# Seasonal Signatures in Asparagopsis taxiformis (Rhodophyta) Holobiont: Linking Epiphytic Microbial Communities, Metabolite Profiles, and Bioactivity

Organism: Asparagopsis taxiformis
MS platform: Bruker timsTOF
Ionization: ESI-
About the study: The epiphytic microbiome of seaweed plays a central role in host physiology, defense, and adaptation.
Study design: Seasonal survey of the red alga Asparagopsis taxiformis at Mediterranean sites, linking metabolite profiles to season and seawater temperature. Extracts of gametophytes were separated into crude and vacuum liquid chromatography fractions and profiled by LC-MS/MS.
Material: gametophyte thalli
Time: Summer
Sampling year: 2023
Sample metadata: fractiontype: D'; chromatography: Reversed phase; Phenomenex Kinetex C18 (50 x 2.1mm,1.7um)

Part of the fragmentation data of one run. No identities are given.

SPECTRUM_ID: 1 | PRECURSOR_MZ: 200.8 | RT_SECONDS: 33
m/z | int
118.9 | 468
120.9 | 411
157.0 | 177
157.0 | 170
159.0 | 268
159.8 | 155
161.0 | 170
175.0 | 196
198.8 | 486
200.8 | 999

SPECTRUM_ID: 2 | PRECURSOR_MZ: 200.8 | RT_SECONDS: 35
m/z | int
118.9 | 854
120.9 | 740
126.9 | 227
157.0 | 268
157.0 | 268
159.0 | 241
161.0 | 223
175.0 | 736
198.8 | 481
200.8 | 999

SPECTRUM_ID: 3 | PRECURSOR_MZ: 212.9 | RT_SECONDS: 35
m/z | int
170.8 | 999

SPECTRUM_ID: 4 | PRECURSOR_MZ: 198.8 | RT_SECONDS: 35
m/z | int
118.9 | 898
198.8 | 999

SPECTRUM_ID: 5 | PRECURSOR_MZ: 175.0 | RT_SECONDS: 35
m/z | int
130.9 | 900
174.8 | 999

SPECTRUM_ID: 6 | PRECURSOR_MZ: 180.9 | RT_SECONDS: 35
m/z | int
180.8 | 999

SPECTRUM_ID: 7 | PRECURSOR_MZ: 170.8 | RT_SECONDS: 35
m/z | int
126.9 | 999
170.8 | 471

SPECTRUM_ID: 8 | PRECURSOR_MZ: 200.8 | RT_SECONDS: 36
m/z | int
118.9 | 959
120.9 | 406
126.9 | 210
143.0 | 250
157.0 | 562
157.0 | 277
159.0 | 437
175.0 | 727
198.8 | 419
200.8 | 999

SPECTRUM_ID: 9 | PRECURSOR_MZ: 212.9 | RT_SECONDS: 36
m/z | int
135.0 | 30
170.8 | 999
212.9 | 59

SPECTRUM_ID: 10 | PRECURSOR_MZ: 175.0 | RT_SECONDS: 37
m/z | int
115.0 | 683
137.9 | 531
174.8 | 999

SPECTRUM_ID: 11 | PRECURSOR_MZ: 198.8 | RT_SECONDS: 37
m/z | int
118.9 | 999
198.8 | 562

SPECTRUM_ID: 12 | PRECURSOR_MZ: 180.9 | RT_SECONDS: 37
m/z | int
180.8 | 999

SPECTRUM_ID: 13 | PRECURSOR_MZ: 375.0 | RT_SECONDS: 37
m/z | int
126.9 | 312
164.0 | 69
172.8 | 83
173.0 | 72
177.9 | 197
217.0 | 999
218.0 | 172
294.7 | 152

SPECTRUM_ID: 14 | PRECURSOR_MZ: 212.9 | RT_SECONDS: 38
m/z | int
170.8 | 999
212.9 | 74

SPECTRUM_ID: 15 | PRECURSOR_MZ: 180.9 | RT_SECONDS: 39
m/z | int
120.9 | 558
180.8 | 999

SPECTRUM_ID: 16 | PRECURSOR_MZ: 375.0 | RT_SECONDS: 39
m/z | int
126.9 | 466
166.9 | 135
173.0 | 197
175.0 | 181
217.0 | 999
218.0 | 171

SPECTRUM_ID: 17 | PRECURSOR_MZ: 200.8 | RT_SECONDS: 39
m/z | int
118.9 | 729
120.9 | 999
200.8 | 587

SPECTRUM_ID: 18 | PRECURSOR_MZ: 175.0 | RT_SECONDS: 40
m/z | int
115.0 | 655
131.0 | 720
133.0 | 999
174.8 | 704

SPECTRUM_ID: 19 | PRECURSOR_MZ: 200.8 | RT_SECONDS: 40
m/z | int
118.9 | 941
200.8 | 999

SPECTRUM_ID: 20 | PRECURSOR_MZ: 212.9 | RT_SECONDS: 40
m/z | int
126.9 | 151
170.8 | 999

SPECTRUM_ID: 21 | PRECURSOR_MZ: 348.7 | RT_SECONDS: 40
m/z | int
126.9 | 301
142.9 | 286
144.9 | 354
224.8 | 434
239.8 | 604
241.8 | 223
267.8 | 999
268.8 | 279
269.8 | 269
348.7 | 172

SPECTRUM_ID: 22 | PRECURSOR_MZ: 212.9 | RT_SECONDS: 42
m/z | int
135.0 | 359
170.8 | 999

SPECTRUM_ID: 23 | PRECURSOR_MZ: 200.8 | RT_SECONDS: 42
m/z | int
118.9 | 711
120.9 | 999
200.8 | 863

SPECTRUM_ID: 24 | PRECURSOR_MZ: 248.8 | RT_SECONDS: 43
m/z | int
126.9 | 999

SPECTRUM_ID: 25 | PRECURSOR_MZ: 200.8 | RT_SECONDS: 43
m/z | int
118.9 | 999
120.9 | 839
157.0 | 440
200.8 | 809

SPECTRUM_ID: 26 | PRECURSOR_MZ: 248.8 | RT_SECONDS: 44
m/z | int
126.9 | 999
188.9 | 253

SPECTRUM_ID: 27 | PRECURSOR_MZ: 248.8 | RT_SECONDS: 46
m/z | int
126.9 | 999

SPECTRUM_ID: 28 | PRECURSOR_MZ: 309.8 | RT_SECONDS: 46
m/z | int
103.0 | 193
126.9 | 999
246.8 | 512
266.8 | 208

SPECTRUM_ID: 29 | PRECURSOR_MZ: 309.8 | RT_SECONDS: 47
m/z | int
126.9 | 999
230.8 | 94
246.8 | 249

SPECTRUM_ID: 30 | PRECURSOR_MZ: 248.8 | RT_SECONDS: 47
m/z | int
126.9 | 999
167.9 | 225
